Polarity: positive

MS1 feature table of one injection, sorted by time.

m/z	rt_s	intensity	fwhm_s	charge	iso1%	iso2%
377.321	952	5.1e0	6	-	-	-
526.430	953	3.3e1	16	-	-	-
536.160	953	3.3e1	26	-	-	-
614.482	953	3.0e1	13	-	-	-
139.990	953	1.9e1	7	-	-	-
140.967	953	1.5e1	6	-	-	-
498.394	953	1.2e1	11	-	-	-
371.307	953	7.1e0	16	-	-	-
205.084	953	5.1e0	8	-	-	-
282.280	954	2.8e1	19	-	-	-
103.956	954	1.9e1	30	-	-	-
610.183	954	1.7e1	24	-	-	-
523.852	954	9.1e0	10	-	-	-
282.217	954	9.1e0	7	-	-	-
281.250	954	6.1e0	16	-	-	-
184.986	955	3.4e1	6	-	-	-
396.327	955	1.1e1	10	-	-	-
570.456	956	3.5e1	11	-	-	-
357.259	956	8.7e0	20	-	-	-
453.780	957	9.1e0	7	-	-	-
108.515	957	7.1e0	13	-	-	-
792.239	957	5.3e0	12	-	-	-
146.063	957	4.1e0	11	-	-	-
140.994	958	2.4e1	7	-	-	-
537.165	958	2.1e1	12	-	-	-
270.276	958	1.4e1	8	-	-	-
615.501	958	1.2e1	12	-	-	-
172.980	958	1.1e1	7	-	-	-
482.822	959	1.7e1	6	-	-	-
528.417	959	1.4e1	6	-	-	-
440.356	960	1.9e1	15	-	-	-
102.088	961	3.9e1	18	-	-	-
352.317	961	2.2e1	9	-	-	-
139.987	961	1.7e1	8	-	-	-
688.207	961	5.1e0	12	-	-	-
174.967	962	9.1e0	8	-	-	-
345.248	962	4.1e0	6	-	-	-
111.518	963	7.1e0	5	-	-	-
612.177	963	7.1e0	9	-	-	-
684.217	963	7.1e0	6	-	-	-
183.962	963	4.1e0	11	-	-	-
391.281	964	4.3e1	59	-	-	-
536.166	964	3.1e1	26	-	-	-
144.984	964	2.5e1	22	-	-	-
153.130	964	1.1e1	11	-	-	-
485.398	964	1.0e1	5	-	-	-
407.328	964	7.2e0	6	-	-	-
282.275	965	2.7e1	8	-	-	-
228.195	965	2.3e1	28	-	-	-
102.126	965	2.1e1	9	-	-	-
184.983	965	1.8e1	9	-	-	-
236.164	965	1.6e1	17	-	-	-
117.959	965	1.2e1	7	-	-	-
610.180	965	8.5e0	5	-	-	-
111.017	966	4.2e1	7	-	-	-
108.905	966	2.2e1	36	-	-	-
427.380	966	1.6e1	13	-	-	-
113.106	966	6.1e0	8	-	-	-
142.984	967	4.1e0	8	-	-	-
170.096	968	3.1e1	52	-	-	-
142.096	968	1.2e1	6	-	-	-
542.424	968	7.1e0	5	-	-	-
270.271	968	7.1e0	12	-	-	-
207.162	969	7.1e0	13	-	-	-
100.077	969	6.1e0	9	-	-	-
135.970	969	4.1e0	13	-	-	-
171.148	970	2.4e1	22	-	-	-
120.058	970	9.1e0	10	-	-	-
182.189	970	6.1e0	12	-	-	-
244.885	971	1.2e1	21	-	-	-
122.081	971	8.1e0	13	-	-	-
103.126	971	3.0e0	7	-	-	-
146.980	972	1.4e1	15	-	-	-
195.124	972	8.1e0	12	-	-	-
528.405	973	9.1e0	9	-	-	-
172.983	973	8.1e0	7	-	-	-
392.280	973	7.1e0	9	-	-	-
457.857	973	3.0e0	5	-	-	-
526.425	974	2.2e1	11	-	-	-
335.279	974	1.4e1	19	-	-	-
172.142	974	5.1e0	6	-	-	-
136.021	975	1.4e1	23	-	-	-
174.122	975	3.0e0	10	-	-	-
282.278	976	1.5e1	17	-	-	-
236.167	976	1.3e1	11	-	-	-
125.098	976	2.0e0	7	-	-	-
271.271	977	2.7e1	10	-	-	-
145.956	977	1.4e1	17	-	-	-
408.936	977	1.1e1	10	-	-	-
188.957	977	6.1e0	6	-	-	-
443.323	977	4.1e0	9	-	-	-
644.490	977	2.0e0	6	-	-	-
153.126	978	6.1e0	7	-	-	-
297.245	978	5.1e0	10	-	-	-
108.084	978	3.0e0	9	-	-	-
142.989	979	7.1e0	5	-	-	-
380.321	979	6.7e0	13	-	-	-
219.173	979	3.0e0	8	-	-	-
139.987	980	1.3e1	12	-	-	-
112.088	980	5.1e0	11	-	-	-
109.513	980	3.0e0	6	-	-	-
274.895	980	2.0e0	10	-	-	-
187.130	981	1.1e1	9	-	-	-
272.271	981	1.0e1	5	-	-	-
186.983	981	7.1e0	6	-	-	-
354.279	981	4.1e0	6	-	-	-
449.379	981	2.0e0	10	-	-	-
101.966	983	1.6e1	16	-	-	-
175.144	983	5.1e0	8	-	-	-
242.273	983	4.1e0	6	-	-	-
440.354	984	1.4e1	5	-	-	-
103.087	984	1.2e1	17	-	-	-
114.090	984	6.1e0	24	-	-	-
124.084	985	1.5e1	5	-	-	-
105.955	985	1.1e1	33	-	-	-
537.167	985	9.1e0	9	-	-	-
282.224	985	6.1e0	16	-	-	-
357.268	985	5.1e0	7	-	-	-
445.331	986	3.0e0	9	-	-	-
112.114	986	3.0e0	8	-	-	-
117.964	987	1.2e1	17	-	-	-
144.984	988	2.9e1	17	-	-	-
142.098	988	1.9e1	18	-	-	-
184.985	988	1.4e1	13	-	-	-
526.423	988	1.0e1	10	-	-	-
190.956	988	5.1e0	12	-	-	-
142.994	989	7.1e0	6	-	-	-
281.249	989	3.0e0	7	-	-	-
108.515	989	2.0e0	9	-	-	-
146.980	990	1.6e1	20	-	-	-
281.050	991	3.0e0	5	-	-	-
427.371	992	7.1e0	4	-	-	-
295.219	992	5.1e0	22	-	-	-
407.915	992	2.0e0	8	-	-	-
101.008	994	8.8e0	6	-	-	-
366.321	994	4.1e0	7	-	-	-
139.994	994	4.1e0	6	-	-	-
136.023	995	1.0e1	11	-	-	-
124.091	995	7.8e0	11	-	-	-
177.053	995	6.1e0	7	-	-	-
111.517	995	4.1e0	9	-	-	-
122.098	995	3.0e0	6	-	-	-
338.340	996	1.8e1	8	-	-	-
171.149	996	1.6e1	14	-	-	-
103.957	997	2.2e1	54	-	-	-
145.986	997	4.1e0	7	-	-	-
111.090	997	2.0e0	9	-	-	-
179.062	998	4.1e0	8	-	-	-
101.649	998	2.0e0	8	-	-	-
438.383	999	9.5e0	10	-	-	-
195.123	999	8.1e0	3	-	-	-
101.507	999	6.1e0	8	-	-	-
236.963	1002	6.1e0	8	-	-	-
528.414	1002	2.0e0	7	-	-	-
140.994	1005	7.1e0	3	-	-	-
150.025	1005	3.0e0	9	-	-	-
199.177	1007	5.1e0	8	-	-	-
297.076	1008	2.0e0	10	-	-	-
106.905	1009	1.4e1	24	-	-	-
146.985	1011	2.0e1	8	-	-	-
129.065	1011	2.0e0	11	-	-	-
228.188	1012	4.1e0	10	-	-	-
125.108	1012	3.0e0	6	-	-	-
528.425	1014	3.0e0	7	-	-	-
454.355	1015	3.9e0	11	-	-	-
207.159	1016	4.1e0	7	-	-	-
610.188	1017	4.4e1	11	-	-	-
612.178	1017	3.0e1	9	-	-	-
611.183	1017	2.8e1	11	-	-	-
613.173	1017	1.2e1	8	-	-	-
105.953	1017	1.0e1	5	-	-	-
100.081	1017	6.1e0	8	-	-	-
102.090	1018	2.8e1	6	-	-	-
142.100	1018	1.7e1	8	-	-	-
124.086	1018	7.1e0	6	-	-	-
440.351	1018	5.1e0	3	-	-	-
392.285	1018	4.1e0	8	-	-	-
108.084	1018	2.0e0	9	-	-	-
149.930	1022	2.4e1	5	-	-	-
236.964	1022	1.2e1	8	-	-	-
100.009	1022	3.0e0	4	-	-	-
102.071	1023	1.7e1	37	-	-	-
452.382	1023	2.0e0	8	-	-	-
111.090	1024	2.0e0	10	-	-	-
149.933	1025	3.6e1	35	-	-	-
108.903	1025	1.1e1	8	-	-	-
124.086	1025	1.0e1	4	-	-	-
100.511	1025	7.1e0	10	-	-	-
187.128	1025	4.1e0	9	-	-	-
144.983	1026	2.8e1	28	-	-	-
105.952	1026	1.1e1	12	-	-	-
243.884	1026	8.1e0	10	-	-	-
170.095	1027	8.4e0	5	-	-	-
236.168	1027	4.1e0	8	-	-	-
111.017	1028	7.1e0	7	-	-	-
120.060	1028	6.1e0	4	-	-	-
140.992	1028	4.1e0	9	-	-	-
103.956	1029	2.8e1	32	-	-	-
396.334	1032	5.7e0	6	-	-	-
236.969	1034	9.1e0	4	-	-	-
100.507	1034	8.1e0	13	-	-	-
100.076	1034	2.0e0	8	-	-	-
102.092	1035	3.6e1	21	-	-	-
102.128	1035	2.5e1	22	-	-	-
167.121	1036	4.1e0	10	-	-	-
142.094	1038	1.1e1	12	-	-	-
116.105	1039	3.0e0	6	-	-	-
123.088	1040	3.0e0	8	-	-	-
147.936	1041	3.3e1	10	-	-	-
100.012	1042	3.0e0	7	-	-	-
101.821	1042	3.0e0	9	-	-	-
170.095	1043	8.1e0	8	-	-	-
106.907	1044	1.6e1	35	-	-	-
142.100	1044	1.1e1	6	-	-	-
100.506	1046	5.1e0	8	-	-	-
108.908	1047	1.6e1	23	-	-	-
122.092	1047	3.0e0	11	-	-	-
103.084	1048	8.1e0	7	-	-	-
234.965	1049	2.1e1	17	-	-	-
146.980	1049	1.3e1	27	-	-	-
484.384	1049	3.0e0	6	-	-	-
142.095	1050	8.9e0	5	-	-	-
103.960	1051	1.4e1	10	1	15	-
167.118	1051	4.1e0	6	-	-	-
396.329	1051	2.0e0	13	-	-	-
144.984	1053	2.2e1	13	-	-	-
105.955	1055	1.0e1	20	-	-	-
113.071	1056	5.1e0	5	-	-	-
141.062	1056	4.1e0	5	-	-	-
112.086	1057	1.4e1	6	-	-	-
100.113	1057	3.0e0	11	-	-	-
108.081	1058	1.4e1	8	-	-	-
124.085	1059	9.8e0	9	-	-	-
111.095	1059	8.1e0	7	-	-	-
338.341	1061	1.4e1	7	-	-	-
111.092	1061	5.1e0	9	-	-	-
782.186	1062	2.1e1	6	-	-	-
619.444	1062	1.1e1	8	-	-	-
473.335	1062	7.1e0	6	-	-	-
445.315	1063	2.0e1	8	-	-	-
236.960	1063	1.8e1	9	-	-	-
122.096	1063	4.1e0	8	-	-	-
715.201	1063	4.1e0	8	-	-	-
362.924	1064	3.5e1	6	-	-	-
604.859	1064	5.1e0	8	-	-	-
667.817	1064	4.1e0	6	-	-	-
566.897	1065	2.5e1	6	-	-	-
124.087	1065	1.8e1	6	-	-	-
415.286	1065	1.0e1	8	-	-	-
786.230	1065	8.1e0	7	-	-	-
758.220	1065	8.1e0	5	-	-	-
149.932	1067	2.7e1	6	-	-	-
118.040	1067	4.1e0	7	-	-	-
423.782	1070	4.1e1	9	-	-	-
225.885	1073	4.2e1	10	-	-	-
110.952	1073	3.5e1	7	-	-	-
110.018	1073	3.3e1	11	-	-	-
239.892	1073	2.7e1	6	-	-	-
135.968	1074	4.0e1	4	-	-	-
131.931	1074	3.5e1	4	-	-	-
213.887	1074	2.7e1	8	-	-	-
377.781	1074	2.2e1	6	-	-	-
568.667	1074	2.2e1	8	-	-	-
158.005	1075	3.5e1	8	-	-	-
295.877	1075	2.6e1	9	-	-	-
285.903	1075	2.4e1	5	-	-	-
105.957	1075	1.7e1	6	-	-	-
276.889	1076	3.9e1	7	-	-	-
454.781	1076	3.5e1	7	-	-	-
217.860	1076	3.1e1	10	-	-	-
318.791	1077	3.9e1	7	-	-	-
714.562	1077	3.4e1	11	-	-	-
218.864	1077	2.8e1	12	-	-	-
361.794	1077	2.8e1	8	-	-	-
415.775	1077	2.8e1	8	-	-	-
471.791	1077	2.7e1	6	-	-	-
160.963	1077	2.5e1	10	-	-	-
599.652	1077	2.2e1	15	-	-	-
532.726	1077	1.3e1	7	-	-	-
305.882	1078	3.7e1	8	-	-	-
477.691	1078	3.1e1	15	-	-	-
521.683	1078	2.9e1	10	-	-	-
127.456	1078	2.7e1	13	-	-	-
685.556	1078	2.1e1	4	-	-	-
602.625	1078	2.0e1	8	-	-	-
554.691	1078	2.0e1	6	-	-	-
570.710	1078	2.0e1	8	-	-	-
623.597	1078	1.9e1	15	-	-	-
185.922	1079	3.7e1	11	-	-	-
201.007	1079	3.6e1	10	-	-	-
634.619	1079	2.6e1	7	-	-	-
664.558	1079	2.0e1	10	-	-	-
433.741	1079	1.8e1	7	-	-	-
743.524	1079	1.6e1	9	-	-	-
244.871	1080	3.6e1	8	-	-	-
401.757	1080	3.3e1	6	-	-	-
503.698	1080	1.1e1	9	-	-	-
255.852	1081	4.2e1	20	-	-	-
642.606	1081	3.4e1	8	-	-	-
636.598	1081	3.3e1	13	-	-	-
518.677	1081	3.0e1	8	-	-	-
497.678	1081	2.5e1	8	-	-	-
520.673	1081	2.5e1	11	-	-	-
495.680	1081	2.2e1	7	-	-	-
102.948	1081	1.9e1	9	-	-	-
369.783	1081	1.9e1	10	-	-	-
793.478	1081	1.7e1	6	-	-	-
445.771	1082	4.3e1	9	-	-	-
517.673	1082	2.8e1	9	-	-	-
709.557	1082	2.7e1	12	-	-	-
331.835	1082	2.4e1	7	-	-	-
635.609	1082	2.0e1	11	-	-	-
135.945	1082	1.7e1	7	-	-	-
187.926	1083	3.4e1	5	-	-	-
446.768	1083	3.2e1	9	-	-	-
274.859	1083	2.9e1	10	-	-	-
511.695	1083	2.8e1	15	-	-	-
668.573	1083	2.6e1	7	-	-	-
326.837	1083	2.1e1	6	-	-	-
659.575	1083	2.0e1	7	-	-	-
742.502	1083	1.9e1	10	-	-	-
281.847	1083	1.7e1	6	-	-	-
774.501	1083	1.7e1	9	-	-	-
440.752	1085	3.6e1	9	-	-	-
419.772	1085	2.4e1	6	-	-	-
829.447	1085	2.0e1	10	-	-	-
288.829	1085	1.9e1	6	-	-	-
850.428	1085	1.9e1	6	-	-	-
898.407	1085	1.5e1	10	-	-	-
438.750	1086	3.2e1	13	-	-	-
402.745	1086	3.1e1	10	-	-	-
665.564	1086	2.7e1	13	-	-	-
399.748	1086	2.7e1	7	-	-	-
236.939	1086	2.5e1	14	-	-	-
644.604	1086	2.4e1	9	-	-	-
624.578	1086	2.1e1	8	-	-	-
155.974	1086	1.8e1	14	-	-	-
550.649	1087	2.6e1	21	-	-	-
479.690	1087	2.5e1	7	-	-	-
811.451	1087	1.9e1	4	-	-	-
381.828	1087	1.8e1	5	-	-	-
294.870	1087	1.8e1	11	-	-	-
293.876	1087	1.8e1	10	-	-	-
551.634	1088	1.7e1	10	-	-	-
858.421	1088	1.5e1	8	-	-	-
405.744	1089	3.4e1	10	-	-	-
548.642	1089	2.5e1	9	-	-	-
634.614	1089	1.3e1	7	-	-	-
379.839	1090	2.0e1	6	-	-	-
376.848	1090	1.5e1	9	-	-	-
514.667	1090	1.4e1	8	-	-	-
692.554	1091	2.5e1	11	-	-	-
590.661	1091	2.3e1	13	-	-	-
549.644	1093	2.5e1	8	-	-	-
296.864	1093	1.8e1	7	-	-	-
397.740	1093	1.4e1	7	-	-	-
448.769	1094	2.6e1	7	-	-	-
386.839	1094	2.5e1	13	-	-	-
663.574	1094	1.8e1	9	-	-	-
380.840	1095	3.6e1	20	-	-	-
444.761	1095	3.1e1	8	-	-	-
262.859	1095	2.8e1	9	-	-	-
178.989	1095	1.8e1	15	-	-	-
592.646	1095	1.5e1	9	-	-	-
176.967	1095	9.1e0	5	-	-	-
330.839	1096	2.2e1	6	-	-	-
384.840	1097	3.3e1	21	-	-	-
445.767	1097	2.4e1	6	-	-	-
381.839	1097	2.2e1	12	-	-	-
385.844	1097	2.2e1	10	-	-	-
345.819	1097	1.3e1	11	-	-	-
408.774	1098	2.2e1	10	-	-	-
382.839	1099	4.0e1	20	-	-	-
405.743	1099	2.0e1	11	-	-	-
126.970	1099	1.7e1	6	-	-	-
185.988	1100	2.9e1	8	-	-	-
289.890	1100	1.4e1	6	-	-	-
543.634	1100	1.2e1	8	-	-	-
399.744	1100	1.2e1	7	-	-	-
293.820	1100	1.2e1	9	-	-	-
142.962	1101	3.7e1	28	-	-	-
137.965	1101	2.7e1	32	-	-	-
288.828	1101	1.7e1	11	-	-	-
139.964	1102	2.7e1	14	-	-	-
413.781	1102	1.0e1	10	-	-	-
383.840	1103	3.6e1	27	-	-	-
552.665	1103	1.3e1	7	-	-	-
449.764	1104	2.2e1	10	-	-	-
544.641	1104	1.5e1	8	-	-	-
444.767	1104	1.4e1	7	-	-	-
161.974	1104	1.3e1	9	-	-	-
155.004	1105	2.1e1	14	-	-	-
377.842	1105	1.7e1	8	-	-	-
153.960	1105	1.1e1	4	-	-	-
119.960	1105	9.1e0	8	-	-	-
342.814	1106	1.2e1	8	-	-	-
223.989	1106	1.2e1	16	-	-	-
545.643	1106	1.1e1	5	-	-	-
710.538	1106	1.0e1	9	-	-	-
109.967	1107	5.1e0	8	-	-	-
